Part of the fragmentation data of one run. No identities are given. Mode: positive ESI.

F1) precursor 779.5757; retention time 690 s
tall at m/z 146.9816; 184.0728; 577.5189.
medium at m/z 185.0800; 239.2396; 372.3169; 387.2974; 393.3012; 413.2688; 599.5006; 723.4896; 756.5484; 775.5436; 775.6082; 776.5773.
short at m/z 151.1434; 371.3110; 389.2974; 578.5189; 637.5532; 724.5032; 734.5712.

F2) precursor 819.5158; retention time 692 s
tall at m/z 184.0718.
medium at m/z 146.9798; 185.0728; 337.2688; 361.2751; 573.4800; 631.5599; 756.5421; 760.5925; 761.5769; 815.6774; 816.6927; 817.5978; 817.7118.
short at m/z 186.0766; 386.2643; 697.4654; 816.5891; 817.4889.

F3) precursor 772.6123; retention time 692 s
tall at m/z 184.0726.
medium at m/z 124.9987; 146.9809; 185.0753; 756.5454; 769.5914; 770.6033; 772.6136.
short at m/z 120.9644; 164.0056; 361.2760; 577.5223; 599.5023; 697.4692; 757.5494; 760.5791; 761.5751; 768.5878.

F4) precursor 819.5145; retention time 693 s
tall at m/z 184.0714.
medium at m/z 104.1121; 124.9978; 146.9828; 185.0785; 337.2707; 361.2714; 551.5029; 573.4833; 630.5467; 756.5400; 760.5804; 761.6023; 762.5930; 782.5665; 815.6802; 816.5792; 816.7036; 817.6965; 819.5137.

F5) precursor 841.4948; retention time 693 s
tall at m/z 184.0725; 185.0760; 362.2744; 481.2296; 837.6207; 838.6265; 841.4918.
medium at m/z 146.9836; 186.0756; 337.2698; 361.2694; 363.2785; 385.2683; 386.2747; 457.2313; 463.2175; 482.2305; 483.2344; 505.2363; 839.4986; 839.6272.
short at m/z 832.5768.

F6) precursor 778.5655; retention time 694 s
tall at m/z 146.9819; 184.0724.
medium at m/z 135.1162; 185.0754; 387.2887; 393.2834; 419.3133; 577.5141; 599.4943; 637.5504; 723.4892; 734.5679; 756.5476; 757.5256; 774.5223; 774.6182; 775.5078; 775.5681; 775.6213; 776.5389; 776.6257; 778.5624.

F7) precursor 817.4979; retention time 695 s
tall at m/z 184.0733; 817.4974.
medium at m/z 185.0762; 337.2731; 338.2785; 339.2791; 361.2749; 362.2747; 457.2326; 481.2317; 629.5499; 760.5849; 813.6832; 814.6863; 815.6948.
short at m/z 124.9997; 146.9834; 186.0762; 383.2574; 630.5487; 782.5656; 814.6042.

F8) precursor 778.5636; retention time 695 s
tall at m/z 146.9809; 184.0735; 778.5574.
medium at m/z 123.1150; 185.0786; 337.2741; 361.2692; 387.2950; 392.2911; 418.3048; 441.2334; 577.5178; 599.5046; 637.5439; 723.4939; 756.5483; 757.5566; 774.5382; 774.6090; 775.5550; 776.5601; 776.5950.

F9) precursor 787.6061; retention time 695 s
tall at m/z 184.0735.
medium at m/z 124.9983; 146.9811; 185.0746; 311.2575; 783.5765; 784.5815; 785.5919; 785.6513; 787.6038.
short at m/z 203.1762; 312.2593; 313.2713; 359.2585; 361.2788; 603.5299; 605.5411; 733.4935; 734.5674; 735.5673; 756.5546; 757.5561.

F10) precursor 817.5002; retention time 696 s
tall at m/z 184.0735; 817.4987.
medium at m/z 185.0763; 337.2732; 338.2768; 361.2711; 362.2766; 457.2299; 481.2316; 629.5493; 760.5928; 813.6089; 813.6799; 814.6085; 814.6855; 815.6974.
short at m/z 124.9999; 146.9796; 339.2840; 479.2198; 630.5488; 761.5788.

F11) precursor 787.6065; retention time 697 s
tall at m/z 184.0733.
medium at m/z 146.9827; 185.0745; 337.2713; 757.5490; 783.5714; 784.5811; 785.5754; 785.6532; 787.5991.
short at m/z 98.9867; 198.9714; 311.2631; 313.2784; 338.2784; 359.2554; 435.1953; 578.5311; 600.5020; 605.5546; 645.4792; 756.5547.

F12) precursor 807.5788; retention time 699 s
tall at m/z 184.0738.
short at m/z 185.0751.

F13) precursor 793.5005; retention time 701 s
tall at m/z 184.0733; 337.2728; 338.2777; 793.4998.
medium at m/z 195.0011; 339.2846; 439.2251; 457.2370; 458.2366; 757.5486; 761.5925; 782.5690.
short at m/z 125.0013; 146.9831; 455.2210; 649.5209; 734.5712; 735.5714; 756.5549; 760.5881; 783.5664; 790.5638.

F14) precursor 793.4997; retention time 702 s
tall at m/z 184.0730; 793.5001.
medium at m/z 125.0009; 146.9840; 195.0020; 335.2579; 337.2738; 338.2779; 339.2832; 340.2908; 457.2312; 735.5600; 756.5500.
short at m/z 336.2606; 437.2015; 439.2285; 458.2440; 459.2503; 604.5345; 605.5492; 734.5657; 782.5748.

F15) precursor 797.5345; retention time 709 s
tall at m/z 184.0735.
medium at m/z 124.9995; 146.9813; 185.0785; 339.2892; 760.5806; 782.5668; 794.5043; 794.6018; 795.6107.
short at m/z 186.0757; 313.2783; 340.2936; 361.2787; 363.2892; 433.2325; 434.2325; 482.2429; 761.5978; 783.5875; 793.4990; 795.5082.

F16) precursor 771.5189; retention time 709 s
tall at m/z 184.0737.
medium at m/z 146.9826; 185.0767; 313.2743; 756.5583; 760.5866; 768.5858; 769.4966.
short at m/z 124.9981; 311.2593; 361.2724; 362.2784; 431.2206; 599.4994; 757.5548; 761.5967; 769.5917.

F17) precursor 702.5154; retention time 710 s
tall at m/z 184.0727; 702.5125.
medium at m/z 125.0005; 185.0741; 339.2880; 364.2609.
short at m/z 311.2660.

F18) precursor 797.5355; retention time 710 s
tall at m/z 184.0735.
medium at m/z 146.9837; 185.0771; 339.2901; 340.2933; 361.2725; 760.5918; 794.6064; 795.6144.
short at m/z 125.0003; 195.0042; 203.1893; 433.2297; 761.6079; 781.6365; 782.5711; 783.5642; 793.5030; 794.5092; 795.5201.

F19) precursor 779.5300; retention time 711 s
tall at m/z 146.9813; 184.0740.
medium at m/z 185.0798; 339.2908; 361.2733; 387.2883; 392.2970; 467.2668; 577.5206; 578.5190; 599.5035; 723.4968; 756.5579; 776.5400.
short at m/z 95.0867; 107.0855; 121.1008; 265.2523; 337.2726; 362.2736; 734.5681; 775.5826.

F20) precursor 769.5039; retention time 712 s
tall at m/z 184.0744; 769.5027.
medium at m/z 146.9828; 185.0760; 311.2607; 312.2625; 313.2717; 337.2743; 339.2905; 340.2945; 431.2230; 433.2358; 457.2278; 459.2510; 577.5078; 756.5546; 760.5902; 761.5909.
short at m/z 314.2784; 338.2766; 460.2541; 767.5800.

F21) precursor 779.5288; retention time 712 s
tall at m/z 146.9821; 184.0741; 577.5198; 599.5050.
medium at m/z 123.1171; 185.0745; 247.2482; 265.2546; 269.2189; 339.2880; 340.2947; 341.3025; 361.2801; 387.2885; 389.3084; 467.2563; 578.5308; 600.5104; 723.4929; 734.5714; 776.5623; 777.5308.

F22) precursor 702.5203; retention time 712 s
tall at m/z 184.0745; 702.5203.
medium at m/z 185.0756; 339.2937; 364.2583; 562.5244.
short at m/z 186.0789; 340.2994.

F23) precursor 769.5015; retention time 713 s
tall at m/z 184.0735; 769.5021.
medium at m/z 146.9803; 185.0764; 195.0042; 311.2593; 313.2709; 337.2744; 339.2890; 340.2928; 431.2183; 433.2323; 459.2484; 599.5038; 760.5841.
short at m/z 124.9994; 312.2617; 432.2184; 457.2360; 577.5144; 756.5609; 767.5709.

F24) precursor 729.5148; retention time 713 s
tall at m/z 184.0740.
medium at m/z 125.0009.
short at m/z 185.0776; 311.2615; 339.2902; 711.4995; 727.5848.

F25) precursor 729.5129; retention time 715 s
tall at m/z 184.0727.
medium at m/z 185.0780; 339.2901.
short at m/z 125.0002; 184.1192; 311.2589; 313.2733; 337.2725; 340.2909; 711.4908; 712.5294.

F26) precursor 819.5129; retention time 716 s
tall at m/z 184.0722; 185.0736; 339.2888; 459.2461; 461.2047; 463.2166; 817.4941; 819.5144.
medium at m/z 124.9989; 146.9813; 195.0020; 340.2924; 361.2696; 363.2830; 462.2028; 464.2214; 481.2290; 760.5883; 761.5756; 782.5746; 815.6956; 817.6814.

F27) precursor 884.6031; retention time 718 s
tall at m/z 884.6043.
medium at m/z 461.2020; 611.5415; 817.4982.
short at m/z 184.0727; 347.0874; 365.1020; 463.2208; 481.2246; 722.5574; 783.5821; 797.5037; 818.4979; 880.7018.

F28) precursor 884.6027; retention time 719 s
tall at m/z 884.6063.
medium at m/z 463.2137; 817.4927.
short at m/z 184.0714; 283.0169; 461.1995; 462.2006; 611.5274; 797.5006; 818.5021.

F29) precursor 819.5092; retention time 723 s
tall at m/z 184.0716; 195.0021; 339.2852; 340.2893; 363.2863; 463.2138; 626.5131; 627.5182; 817.4912; 819.5035.
medium at m/z 146.9804; 185.0762; 198.9720; 337.2722; 364.2888; 365.2997; 387.2813; 461.1960; 756.5495; 760.5754; 761.5790; 816.6921.

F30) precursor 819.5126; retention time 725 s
tall at m/z 184.0728; 195.0021; 339.2882; 340.2911; 363.2893; 364.2915; 626.5259; 627.5226; 817.4952; 819.5115.
medium at m/z 176.9887; 185.0724; 365.3068; 461.2007; 463.2140; 625.5211; 760.5919; 761.5895; 782.5683; 815.6935; 816.4877; 816.7010.

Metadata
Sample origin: Homo sapiens
Instrument: maXis
Clinical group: cystic fibrosis
Material: lung tissue
Extract: ethyl acetate:methanol:water 2:2:1
Dataset: Cystic Fibrosis Human lung tissue
